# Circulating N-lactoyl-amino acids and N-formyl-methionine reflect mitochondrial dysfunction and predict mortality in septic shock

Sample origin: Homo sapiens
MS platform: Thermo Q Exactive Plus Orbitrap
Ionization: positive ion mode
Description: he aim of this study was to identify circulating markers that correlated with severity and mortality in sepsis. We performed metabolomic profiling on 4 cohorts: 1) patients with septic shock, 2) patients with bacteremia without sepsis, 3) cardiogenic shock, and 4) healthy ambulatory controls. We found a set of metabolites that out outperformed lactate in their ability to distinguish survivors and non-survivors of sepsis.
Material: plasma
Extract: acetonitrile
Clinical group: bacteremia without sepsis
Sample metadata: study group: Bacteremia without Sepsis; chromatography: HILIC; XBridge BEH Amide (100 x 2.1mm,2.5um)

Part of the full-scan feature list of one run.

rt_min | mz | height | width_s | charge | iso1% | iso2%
1.62 | 811.666 | 3.8e6 | 5 | 1 | 46 | -
1.62 | 214.090 | 3.6e6 | 5 | 1 | 13 | -
1.62 | 731.605 | 2.7e6 | 5 | 1 | 40 | -
1.62 | 114.091 | 2.5e6 | 8 | 1 | 8 | -
1.62 | 400.342 | 2.4e6 | 3 | 1 | 24 | -
1.62 | 785.648 | 2.2e6 | 5 | 1 | 45 | -
1.62 | 689.559 | 2.1e6 | 5 | 1 | 42 | 6
1.62 | 757.621 | 1.6e6 | 5 | - | - | -
1.62 | 813.680 | 1.5e6 | 6 | 1 | 43 | 13
1.62 | 78.173 | 1.3e6 | 3 | - | - | -
1.62 | 809.648 | 9.9e5 | 5 | 1 | 45 | -
1.64 | 381.367 | 2.1e7 | 5 | 1 | 22 | 3
1.64 | 480.345 | 2.8e6 | 5 | 1 | 28 | -
1.64 | 570.356 | 1.2e6 | 6 | 1 | 40 | -
1.64 | 370.295 | 1.0e6 | 6 | 1 | 26 | -
1.66 | 524.371 | 6.2e7 | 6 | 1 | 28 | 6
1.66 | 568.339 | 4.9e6 | 5 | 1 | 35 | -
1.66 | 583.255 | 2.7e6 | 5 | 1 | 38 | 8
1.66 | 299.139 | 2.5e6 | 6 | 1 | 15 | -
1.68 | 522.355 | 6.0e7 | 5 | 1 | 28 | -
1.68 | 544.339 | 2.8e7 | 5 | 1 | 33 | -
1.68 | 546.356 | 4.8e6 | 6 | 1 | 29 | -
1.68 | 510.355 | 4.4e6 | 6 | 1 | 28 | 6
1.68 | 184.073 | 2.5e6 | 16 | - | - | -
1.70 | 496.340 | 3.1e8 | 5 | 1 | 27 | 5
1.70 | 520.340 | 6.4e7 | 5 | 1 | 27 | -
1.70 | 518.322 | 3.6e6 | 6 | 1 | 24 | -
1.70 | 991.672 | 3.4e6 | 4 | 1 | 61 | 19
1.70 | 502.292 | 2.6e6 | 6 | 1 | 32 | -
1.70 | 542.323 | 2.2e6 | 5 | 1 | 31 | -
1.70 | 526.292 | 2.2e6 | 5 | 1 | 31 | -
1.70 | 554.393 | 1.9e6 | 6 | 1 | 34 | -
1.70 | 508.376 | 1.4e6 | 5 | 1 | 26 | -
1.71 | 494.324 | 8.8e6 | 5 | 1 | 27 | -
1.71 | 482.324 | 3.0e6 | 5 | 1 | 30 | 7
1.71 | 482.360 | 1.7e6 | 5 | - | - | -
1.71 | 480.309 | 1.3e6 | 5 | 1 | 21 | -
1.73 | 478.293 | 2.3e6 | 5 | 1 | 24 | -
1.73 | 454.292 | 1.4e6 | 6 | 1 | 22 | -
1.75 | 468.308 | 2.7e6 | 7 | 1 | 25 | -
1.81 | 100.076 | 8.3e7 | 10 | 1 | 0 | -
1.83 | 101.079 | 4.6e6 | 8 | 1 | 2 | -
1.83 | 218.092 | 1.0e6 | 15 | 1 | 13 | -
1.85 | 381.367 | 5.5e6 | 8 | 1 | 21 | 3
1.89 | 245.070 | 5.5e6 | 12 | 1 | 9 | 5
2.06 | 185.128 | 4.7e6 | 13 | 1 | 9 | -
2.18 | 116.071 | 1.1e6 | 6 | 1 | 7 | -
2.22 | 568.339 | 1.0e6 | 27 | 1 | 37 | -
2.24 | 520.340 | 1.6e7 | 28 | 1 | 28 | -
2.24 | 524.371 | 1.5e7 | 28 | 1 | 30 | 5
2.24 | 544.339 | 5.9e6 | 28 | 1 | 30 | -
2.24 | 153.066 | 2.9e6 | 16 | 1 | 8 | 2
2.24 | 546.355 | 1.5e6 | 30 | 1 | 30 | -
2.26 | 522.356 | 1.1e7 | 30 | 1 | 28 | -
2.32 | 496.340 | 7.8e7 | 27 | 1 | 27 | 5
2.32 | 554.392 | 1.8e6 | 12 | 1 | 33 | 5
2.32 | 542.322 | 1.1e6 | 32 | 1 | 27 | -
2.38 | 518.322 | 5.1e6 | 14 | 1 | 26 | -
2.38 | 494.324 | 2.7e6 | 26 | 1 | 26 | -
2.38 | 534.295 | 1.3e6 | 10 | 1 | 29 | 8
2.38 | 468.308 | 1.2e6 | 24 | 1 | 23 | 5
2.38 | 482.324 | 9.9e5 | 26 | 1 | 26 | -
2.83 | 291.236 | 1.3e7 | 23 | 1 | 17 | 1
2.96 | 450.321 | 1.8e6 | 40 | 1 | 28 | 5
2.96 | 432.311 | 1.1e6 | 40 | 1 | 29 | 5
3.11 | 159.028 | 2.1e6 | 6 | 1 | 6 | -
3.13 | 137.046 | 1.1e7 | 4 | 1 | 8 | -
3.15 | 247.144 | 2.2e6 | 11 | 1 | 15 | 1
3.15 | 286.201 | 1.6e6 | 15 | 1 | 15 | -
3.17 | 113.035 | 4.4e6 | 7 | 1 | 3 | -
3.17 | 250.105 | 1.8e6 | 7 | 1 | 9 | -
3.21 | 114.061 | 2.8e6 | 8 | - | - | -
3.21 | 136.048 | 1.2e6 | 8 | - | - | -
3.23 | 114.063 | 3.9e6 | 12 | - | - | -
3.25 | 114.025 | 1.2e6 | 13 | - | - | -
3.27 | 227.125 | 5.5e7 | 8 | 1 | 9 | -
3.27 | 228.122 | 1.3e6 | 8 | - | - | -
3.29 | 114.066 | 6.6e8 | 11 | 1 | 0 | -
3.29 | 115.069 | 3.0e7 | 11 | 1 | 1 | -
3.29 | 115.063 | 7.9e6 | 11 | 1 | 4 | -
3.35 | 114.071 | 2.7e6 | 12 | 1 | 3 | -
3.35 | 166.072 | 1.1e6 | 11 | - | - | -
3.56 | 181.053 | 1.1e6 | 10 | 1 | 7 | 5
3.66 | 713.067 | 5.7e6 | 20 | 1 | 11 | 79
3.66 | 711.070 | 4.7e6 | 20 | 1 | 12 | -
3.66 | 338.050 | 3.6e6 | 19 | - | - | -
3.66 | 340.047 | 2.8e6 | 18 | - | - | -
3.66 | 717.061 | 2.4e6 | 19 | 1 | 7 | 43
3.66 | 709.073 | 2.4e6 | 20 | 1 | 10 | -
3.66 | 446.054 | 2.2e6 | 16 | - | - | -
3.66 | 444.056 | 2.0e6 | 16 | - | - | -
3.66 | 336.053 | 1.8e6 | 19 | - | - | -
3.66 | 448.051 | 1.4e6 | 16 | - | - | -
3.66 | 342.044 | 1.2e6 | 18 | - | - | -
3.66 | 499.056 | 1.2e6 | 15 | - | - | -
3.66 | 391.053 | 1.1e6 | 19 | - | - | -
3.66 | 393.050 | 1.0e6 | 19 | - | - | -
3.66 | 177.043 | 9.6e5 | 19 | - | - | -
3.68 | 265.118 | 8.5e6 | 5 | 1 | 14 | 1
3.68 | 280.154 | 2.6e6 | 9 | 1 | 16 | 1
3.68 | 130.050 | 1.1e6 | 6 | 1 | 5 | -
3.75 | 170.118 | 1.1e6 | 5 | - | - | -
3.77 | 466.316 | 4.1e6 | 6 | 1 | 29 | 5
3.77 | 430.295 | 1.8e6 | 6 | 1 | 28 | 3
3.77 | 448.306 | 1.6e6 | 6 | 1 | 27 | 4
3.77 | 483.343 | 1.1e6 | 6 | 1 | 27 | -
3.77 | 130.061 | 1.1e6 | 7 | 1 | 5 | -
3.79 | 255.227 | 4.1e7 | 9 | 1 | 12 | 1
3.81 | 246.170 | 3.8e6 | 10 | 1 | 13 | 1
3.83 | 146.027 | 6.9e6 | 5 | 1 | 5 | 4
3.83 | 118.086 | 1.3e6 | 46 | - | - | -
3.89 | 122.081 | 1.4e6 | 11 | 1 | 4 | -
4.02 | 118.086 | 1.6e6 | 11 | - | - | -
4.04 | 118.123 | 2.3e6 | 5 | 1 | 8 | -
4.06 | 205.097 | 1.7e8 | 6 | 1 | 12 | -
4.06 | 188.071 | 1.1e8 | 6 | 1 | 12 | -
4.06 | 227.079 | 2.7e7 | 7 | 1 | 12 | -
4.06 | 243.053 | 1.2e7 | 7 | 1 | 12 | 7
4.06 | 409.187 | 6.2e6 | 6 | 1 | 23 | 4
4.06 | 249.061 | 5.3e6 | 8 | 1 | 12 | -
4.06 | 159.092 | 3.9e6 | 6 | 1 | 11 | -
4.06 | 146.060 | 3.7e6 | 7 | 1 | 7 | -
4.06 | 132.081 | 1.6e6 | 7 | 1 | 10 | -
4.06 | 431.169 | 1.2e6 | 6 | 1 | 29 | -
4.06 | 130.065 | 1.1e6 | 6 | 1 | 12 | -
4.06 | 206.095 | 1.0e6 | 6 | - | - | -
4.08 | 259.049 | 6.8e6 | 6 | 1 | 10 | 4
4.08 | 144.081 | 2.0e6 | 8 | 1 | 11 | -
4.08 | 175.071 | 1.8e6 | 7 | 1 | 8 | -
4.10 | 118.065 | 3.1e6 | 9 | 1 | 8 | 4
4.10 | 86.096 | 1.9e6 | 8 | - | - | -
4.10 | 131.049 | 1.9e6 | 3 | - | - | -
4.12 | 166.086 | 2.8e8 | 7 | 1 | 10 | -
4.12 | 120.081 | 1.3e8 | 7 | 1 | 9 | -
4.12 | 103.054 | 9.6e6 | 7 | 1 | 9 | -
4.12 | 149.060 | 2.8e6 | 7 | 1 | 9 | -
4.12 | 107.049 | 1.5e6 | 7 | 1 | 7 | -
4.12 | 167.084 | 1.1e6 | 7 | - | - | -
4.14 | 235.173 | 4.9e7 | 6 | 1 | 11 | 1
4.14 | 209.092 | 3.6e6 | 7 | 1 | 12 | -
4.14 | 851.004 | 3.0e6 | 6 | 1 | 28 | 32
4.14 | 231.074 | 1.7e6 | 7 | - | - | -
4.15 | 210.050 | 1.8e6 | 7 | 1 | 7 | -
4.15 | 707.907 | 9.7e5 | 6 | 1 | 24 | 36
4.17 | 232.154 | 7.9e6 | 8 | 1 | 11 | -
4.21 | 118.086 | 2.0e6 | 9 | - | - | -
4.23 | 132.102 | 2.6e8 | 7 | 1 | 7 | -
4.23 | 86.096 | 8.2e7 | 5 | 1 | 0 | -
4.23 | 981.950 | 1.3e6 | 7 | 1 | 34 | 7
4.23 | 133.099 | 1.1e6 | 7 | - | - | -
4.25 | 87.100 | 5.0e6 | 7 | - | - | -
4.25 | 88.318 | 2.5e6 | 6 | - | - | -
4.27 | 86.096 | 8.3e7 | 8 | 1 | 0 | -
4.27 | 942.940 | 3.4e6 | 9 | 1 | 33 | 6
4.27 | 100.993 | 3.2e6 | 7 | - | - | -
4.29 | 794.888 | 1.2e8 | 6 | 1 | 20 | 3
4.29 | 908.956 | 5.8e7 | 7 | 1 | 26 | 5
4.29 | 777.861 | 4.3e7 | 6 | 1 | 19 | 3
4.29 | 835.914 | 7.0e6 | 6 | 1 | 25 | 3
4.29 | 88.319 | 6.5e6 | 5 | - | - | -
4.29 | 86.427 | 2.3e6 | 6 | - | - | -
4.29 | 88.430 | 1.1e6 | 5 | - | - | -
4.33 | 481.132 | 3.1e6 | 6 | 1 | 22 | 6
4.35 | 241.070 | 1.6e6 | 6 | 2 | 21 | -
4.37 | 220.118 | 4.0e6 | 5 | 1 | 8 | -
4.37 | 242.100 | 1.1e6 | 5 | - | - | -
4.41 | 221.092 | 1.4e6 | 8 | - | - | -
4.43 | 86.096 | 7.6e7 | 5 | 1 | 0 | -
4.43 | 87.100 | 4.5e6 | 7 | 1 | 3 | -
4.45 | 132.102 | 1.5e8 | 6 | 1 | 0 | -
4.45 | 86.096 | 7.4e7 | 7 | 1 | 0 | -
4.45 | 906.940 | 1.3e6 | 6 | 1 | 27 | -
4.47 | 130.086 | 3.5e7 | 6 | 1 | 0 | 1
4.47 | 133.105 | 9.9e6 | 7 | 1 | 3 | -
4.47 | 84.081 | 5.2e6 | 6 | 1 | 6 | 2
4.47 | 799.843 | 3.5e6 | 10 | 1 | 21 | 4
4.47 | 131.090 | 2.3e6 | 5 | 1 | 12 | 23
4.47 | 815.817 | 1.1e6 | 12 | 1 | 19 | 10
4.47 | 148.097 | 9.8e5 | 6 | 1 | 6 | -
4.49 | 104.107 | 2.0e6 | 5 | - | - | -
4.51 | 244.079 | 4.7e6 | 8 | 1 | 8 | 1
4.51 | 199.001 | 1.0e6 | 46 | 1 | 8 | 39
4.53 | 86.060 | 1.6e6 | 6 | 1 | 4 | -
4.53 | 139.050 | 1.6e6 | 6 | 1 | 6 | -
4.55 | 221.158 | 3.9e7 | 6 | 1 | 10 | 1
4.55 | 150.058 | 3.4e7 | 6 | 1 | 6 | 5
4.55 | 218.139 | 2.3e7 | 6 | 1 | 10 | 1
4.55 | 133.032 | 9.1e6 | 6 | 1 | 6 | 4
4.55 | 104.053 | 3.4e6 | 6 | 1 | 4 | 4
4.55 | 926.912 | 1.3e6 | 6 | 1 | 23 | -
4.55 | 194.022 | 9.6e5 | 6 | - | - | -
4.57 | 203.053 | 2.6e6 | 5 | 1 | 6 | -
4.57 | 222.097 | 1.1e6 | 6 | 1 | 8 | 6
4.59 | 104.107 | 8.4e7 | 11 | 1 | 5 | -
4.61 | 241.070 | 1.6e7 | 7 | 2 | 20 | -
4.61 | 481.132 | 1.2e7 | 7 | 1 | 19 | 8
4.61 | 503.114 | 2.7e6 | 6 | 1 | 20 | 7
4.61 | 242.067 | 1.2e6 | 7 | 2 | 21 | -
4.61 | 374.035 | 1.0e6 | 6 | - | - | -
4.63 | 118.081 | 3.5e6 | 5 | - | - | -
4.63 | 118.081 | 1.9e6 | 8 | - | - | -
4.65 | 235.165 | 7.4e7 | 6 | 1 | 11 | 1
4.67 | 118.086 | 6.2e8 | 7 | 1 | 0 | -
4.67 | 257.147 | 5.5e7 | 6 | 1 | 10 | 1
4.67 | 119.090 | 3.4e7 | 7 | 1 | 2 | -
4.67 | 140.068 | 2.3e7 | 8 | 1 | 6 | -
4.67 | 221.186 | 1.4e7 | 7 | 1 | 11 | -
4.67 | 156.042 | 2.5e6 | 7 | 1 | 5 | 7
4.67 | 273.121 | 2.2e6 | 6 | 1 | 11 | -
4.69 | 144.102 | 1.2e6 | 11 | - | - | -
4.71 | 176.139 | 1.1e7 | 5 | 1 | 7 | -
4.77 | 104.107 | 2.0e8 | 7 | 1 | 0 | -
4.77 | 182.081 | 9.3e7 | 5 | 1 | 10 | -
4.77 | 165.055 | 1.8e7 | 6 | 1 | 9 | -
4.77 | 136.076 | 1.5e7 | 7 | 1 | 9 | -
4.77 | 105.110 | 1.1e7 | 7 | 1 | 2 | -
4.77 | 123.044 | 5.6e6 | 6 | 1 | 8 | -
4.77 | 119.049 | 2.6e6 | 7 | 1 | 9 | -
4.77 | 411.049 | 2.5e6 | 7 | 1 | 9 | 2
4.77 | 147.044 | 2.4e6 | 5 | 1 | 9 | -
4.77 | 204.063 | 1.9e6 | 6 | 1 | 11 | -
4.77 | 91.054 | 1.7e6 | 6 | 1 | 7 | -
4.77 | 226.045 | 1.6e6 | 8 | 1 | 9 | -
4.77 | 95.049 | 9.7e5 | 4 | - | - | -
4.81 | 72.081 | 5.4e6 | 5 | - | - | -
4.81 | 391.101 | 2.2e6 | 8 | 1 | 15 | 2
4.83 | 138.055 | 5.9e6 | 5 | 1 | 7 | -
4.83 | 122.081 | 1.3e6 | 13 | 1 | 5 | -
4.85 | 350.084 | 2.7e6 | 6 | 1 | 18 | -
4.85 | 445.182 | 2.1e6 | 6 | 1 | 22 | -
4.85 | 119.016 | 1.3e6 | 7 | - | - | -
4.87 | 148.097 | 3.0e6 | 7 | 1 | 7 | -
4.87 | 73.084 | 2.7e6 | 6 | - | - | -
4.89 | 180.049 | 2.6e6 | 12 | 1 | 5 | -
4.89 | 119.084 | 1.2e6 | 5 | - | - | -
4.90 | 72.081 | 5.9e7 | 7 | 1 | 0 | -
4.90 | 126.022 | 1.4e7 | 6 | 1 | 2 | 4
4.90 | 148.004 | 2.9e6 | 7 | 1 | 2 | 5
4.90 | 262.165 | 1.2e6 | 6 | 1 | 13 | -
4.90 | 243.101 | 1.2e6 | 6 | 1 | 8 | -
4.92 | 316.137 | 2.1e6 | 6 | 1 | 13 | -
4.92 | 86.096 | 1.4e6 | 5 | - | - | -
4.92 | 294.155 | 1.3e6 | 7 | 1 | 15 | -
4.92 | 322.157 | 1.1e6 | 7 | 1 | 8 | -
4.94 | 184.090 | 3.6e6 | 5 | 1 | 8 | 5
4.94 | 169.986 | 1.9e6 | 13 | - | - | -
4.94 | 154.047 | 1.0e6 | 6 | - | - | -
4.96 | 207.142 | 1.6e8 | 6 | 1 | 10 | 1
4.96 | 104.071 | 1.4e7 | 6 | - | - | -
4.98 | 204.123 | 1.3e8 | 6 | 1 | 10 | 1
4.98 | 219.027 | 3.4e6 | 15 | 1 | 6 | 8
4.98 | 146.081 | 1.4e6 | 5 | - | - | -
5.00 | 229.155 | 1.6e7 | 5 | 1 | 12 | -
5.00 | 160.034 | 2.2e6 | 5 | - | - | -
5.00 | 229.124 | 2.0e6 | 6 | 1 | 8 | 19
5.00 | 226.105 | 1.8e6 | 7 | 1 | 10 | -
5.02 | 130.086 | 2.4e7 | 8 | 1 | 6 | -
5.02 | 138.053 | 6.8e6 | 5 | 1 | 6 | -
5.02 | 70.065 | 6.6e6 | 4 | - | - | -
5.02 | 140.068 | 1.7e6 | 7 | - | - | -
5.04 | 84.081 | 2.0e6 | 8 | 1 | 7 | -
5.06 | 116.071 | 5.9e8 | 7 | 1 | 0 | -
5.06 | 203.053 | 1.6e8 | 15 | 1 | 6 | 1
5.06 | 209.073 | 8.8e7 | 14 | 1 | 0 | 1
5.06 | 117.074 | 3.4e7 | 7 | 1 | 2 | -
5.06 | 208.069 | 5.8e6 | 14 | - | - | -
5.06 | 205.068 | 5.4e6 | 6 | 1 | 7 | 4
5.06 | 389.136 | 2.8e6 | 8 | 1 | 8 | 4
5.06 | 383.116 | 2.4e6 | 8 | 1 | 15 | -
5.06 | 148.004 | 2.1e6 | 6 | - | - | -
5.06 | 71.069 | 1.1e6 | 7 | - | - | -
5.08 | 173.092 | 8.1e6 | 6 | 1 | 8 | -
5.08 | 244.079 | 7.5e6 | 14 | 1 | 9 | 1
5.08 | 182.081 | 7.0e6 | 12 | 1 | 10 | -
5.08 | 250.099 | 4.3e6 | 14 | 1 | 4 | -
5.08 | 186.112 | 3.9e6 | 13 | 1 | 9 | -
5.08 | 136.076 | 1.3e6 | 5 | - | - | -
5.08 | 145.097 | 1.1e6 | 6 | - | - | -
5.08 | 118.123 | 1.1e6 | 10 | - | - | -
5.08 | 391.101 | 1.0e6 | 19 | - | - | -
5.08 | 241.154 | 9.8e5 | 6 | 1 | 14 | -
5.12 | 161.128 | 2.1e6 | 14 | - | - | -
5.12 | 165.055 | 1.2e6 | 12 | 1 | 9 | -
5.12 | 86.096 | 1.2e6 | 13 | - | - | -
5.14 | 282.120 | 2.8e6 | 6 | 1 | 12 | -
5.14 | 188.128 | 1.8e6 | 7 | 1 | 10 | -
5.14 | 136.076 | 1.3e6 | 7 | 1 | 11 | -
5.14 | 248.149 | 9.6e5 | 6 | 1 | 11 | -
5.16 | 198.097 | 1.0e7 | 9 | 1 | 7 | 1
5.16 | 204.118 | 5.7e6 | 9 | - | - | -
5.16 | 397.122 | 9.9e5 | 19 | 1 | 9 | -
5.18 | 180.087 | 5.3e6 | 9 | 1 | 6 | -
5.18 | 414.054 | 4.4e6 | 5 | 1 | 13 | -
5.18 | 312.111 | 3.2e6 | 6 | - | - | -
5.18 | 247.092 | 1.9e6 | 6 | 1 | 10 | -
5.18 | 318.131 | 1.8e6 | 5 | - | - | -
5.18 | 145.050 | 1.5e6 | 9 | 1 | 6 | 35
5.18 | 162.076 | 1.2e6 | 10 | 1 | 7 | 41
5.18 | 89.042 | 1.0e6 | 8 | - | - | -
5.20 | 174.113 | 3.6e6 | 7 | 1 | 8 | -
5.22 | 186.107 | 4.5e6 | 9 | 1 | 6 | 3
5.22 | 286.120 | 2.4e6 | 6 | - | - | -
5.22 | 105.074 | 1.7e6 | 3 | 1 | 10 | -
5.24 | 230.096 | 6.8e7 | 5 | 1 | 10 | 4
5.24 | 344.134 | 2.1e6 | 6 | 1 | 18 | -
5.24 | 350.154 | 9.8e5 | 6 | 1 | 10 | -
5.26 | 252.078 | 5.0e7 | 5 | 1 | 9 | 4
5.26 | 162.112 | 7.0e6 | 5 | 1 | 7 | -
5.26 | 268.052 | 4.4e6 | 6 | 1 | 9 | 8
5.26 | 481.166 | 1.2e6 | 5 | - | - | -
5.26 | 366.116 | 1.2e6 | 6 | 1 | 16 | -
5.28 | 280.139 | 6.6e6 | 5 | 1 | 12 | -
5.28 | 286.159 | 3.4e6 | 5 | 1 | 5 | -
5.28 | 269.124 | 2.6e6 | 5 | 1 | 13 | -
5.29 | 302.121 | 9.3e6 | 5 | 1 | 12 | -
5.29 | 308.141 | 5.0e6 | 5 | 1 | 6 | -
5.29 | 457.169 | 1.8e6 | 5 | 1 | 20 | -
5.29 | 134.081 | 1.4e6 | 6 | 1 | 6 | -
5.29 | 246.091 | 1.1e6 | 5 | - | - | -
5.31 | 131.118 | 1.1e6 | 10 | 1 | 7 | -
5.33 | 122.081 | 5.1e7 | 5 | 1 | 0 | -
5.33 | 123.085 | 2.2e6 | 5 | 1 | 12 | -
5.35 | 90.055 | 3.4e6 | 5 | - | - | -
5.35 | 267.089 | 2.8e6 | 5 | - | - | -
5.35 | 119.073 | 1.9e6 | 6 | - | - | -
5.35 | 148.043 | 1.7e6 | 6 | 1 | 6 | -
5.37 | 245.107 | 1.7e7 | 5 | 1 | 9 | 5
5.37 | 219.027 | 5.1e6 | 5 | 1 | 7 | 7
5.37 | 225.047 | 2.6e6 | 5 | - | - | -
5.37 | 184.090 | 9.7e5 | 5 | - | - | -
5.40 | 283.063 | 1.1e7 | 5 | 1 | 9 | 9
5.42 | 96.928 | 3.8e6 | 4 | - | - | -
5.42 | 137.944 | 2.4e6 | 4 | 1 | 8 | -
5.42 | 321.018 | 2.0e6 | 4 | - | - | -
5.43 | 156.042 | 1.9e6 | 14 | 1 | 5 | 7
5.45 | 374.809 | 9.7e5 | 14 | - | - | -
5.47 | 234.917 | 1.2e8 | 12 | 1 | 5 | 22
5.47 | 332.894 | 9.9e7 | 9 | 1 | 6 | 28
5.47 | 176.875 | 7.9e7 | 15 | 1 | 1 | 21
5.47 | 430.871 | 1.8e7 | 8 | 1 | 8 | 34
5.47 | 528.848 | 1.4e7 | 6 | 1 | 11 | 40
5.47 | 290.884 | 1.4e7 | 12 | 1 | 4 | 29
5.47 | 626.825 | 8.9e6 | 6 | 1 | 14 | 44
5.47 | 372.829 | 8.0e6 | 12 | 1 | 6 | 36
5.47 | 470.806 | 3.6e6 | 8 | 1 | 7 | 45
5.47 | 336.890 | 2.9e6 | 9 | 1 | 6 | 5
5.47 | 119.925 | 2.4e6 | 10 | - | - | -
5.47 | 666.760 | 2.4e6 | 6 | 1 | 22 | 48
5.47 | 274.852 | 2.4e6 | 14 | - | - | -
5.47 | 316.920 | 2.2e6 | 9 | 1 | 7 | 25
5.47 | 238.913 | 2.0e6 | 12 | - | - | -
5.47 | 218.943 | 1.9e6 | 13 | - | - | -
5.47 | 724.802 | 1.9e6 | 6 | 1 | 19 | 74
5.47 | 764.737 | 1.6e6 | 6 | 1 | 21 | 49
5.47 | 330.819 | 1.5e6 | 15 | - | - | -
5.47 | 140.936 | 1.5e6 | 9 | - | - | -
5.47 | 628.803 | 1.5e6 | 7 | 1 | 11 | 49
5.47 | 530.827 | 1.4e6 | 7 | 1 | 10 | 42
5.47 | 486.837 | 1.3e6 | 9 | 1 | 13 | 38
5.47 | 138.919 | 1.0e6 | 15 | - | - | -
5.47 | 472.785 | 9.8e5 | 7 | - | - | -
5.49 | 136.940 | 2.6e8 | 12 | 1 | 2 | 15
5.49 | 94.930 | 3.3e7 | 12 | - | - | -
5.49 | 192.907 | 3.1e6 | 12 | - | - | -
5.49 | 334.874 | 2.0e6 | 12 | - | - | -
5.49 | 568.783 | 1.9e6 | 7 | 1 | 11 | 49
5.49 | 180.871 | 1.1e6 | 15 | - | - | -
5.49 | 434.867 | 9.9e5 | 7 | 1 | 9 | -
5.51 | 658.862 | 2.1e6 | 6 | 1 | 10 | 46
5.53 | 168.977 | 5.9e7 | 6 | - | - | -
5.53 | 93.065 | 1.8e7 | 7 | - | - | -
5.53 | 165.967 | 1.8e7 | 6 | 1 | 4 | 14
5.53 | 364.931 | 1.2e7 | 6 | 1 | 4 | 30
5.53 | 266.954 | 1.2e7 | 6 | - | - | -
5.53 | 170.975 | 8.5e6 | 6 | - | - | -
5.53 | 361.921 | 4.0e6 | 6 | 1 | 5 | 25
5.53 | 263.944 | 3.4e6 | 6 | 1 | 6 | 24
5.53 | 298.990 | 3.3e6 | 6 | - | - | -
5.53 | 462.908 | 3.1e6 | 6 | 1 | 8 | 33
5.53 | 396.967 | 2.9e6 | 6 | - | - | -
5.53 | 560.885 | 2.8e6 | 6 | 1 | 7 | 42
5.53 | 268.952 | 2.6e6 | 6 | - | - | -
5.53 | 295.980 | 2.1e6 | 5 | - | - | -
5.53 | 322.920 | 1.9e6 | 6 | - | - | -
5.53 | 393.957 | 1.5e6 | 5 | - | - | -
5.53 | 404.866 | 1.3e6 | 6 | - | - | -
5.53 | 224.943 | 1.3e6 | 6 | - | - | -
5.53 | 690.898 | 1.3e6 | 5 | - | - | -
5.53 | 592.921 | 1.1e6 | 5 | - | - | -
5.55 | 90.055 | 4.6e6 | 6 | 1 | 3 | 9
5.57 | 170.033 | 2.5e7 | 5 | 1 | 4 | 7
5.57 | 207.989 | 1.5e7 | 5 | 1 | 4 | 13
5.57 | 132.077 | 1.5e7 | 6 | 1 | 4 | -
5.57 | 173.052 | 1.1e7 | 5 | 1 | 4 | 8
5.57 | 211.007 | 6.5e6 | 5 | - | - | -
5.57 | 135.096 | 5.9e6 | 5 | 1 | 4 | -
5.57 | 305.965 | 2.5e6 | 5 | - | - | -
5.57 | 152.022 | 1.6e6 | 5 | - | - | -
5.57 | 308.984 | 1.1e6 | 5 | - | - | -
5.57 | 213.005 | 9.7e5 | 5 | - | - | -
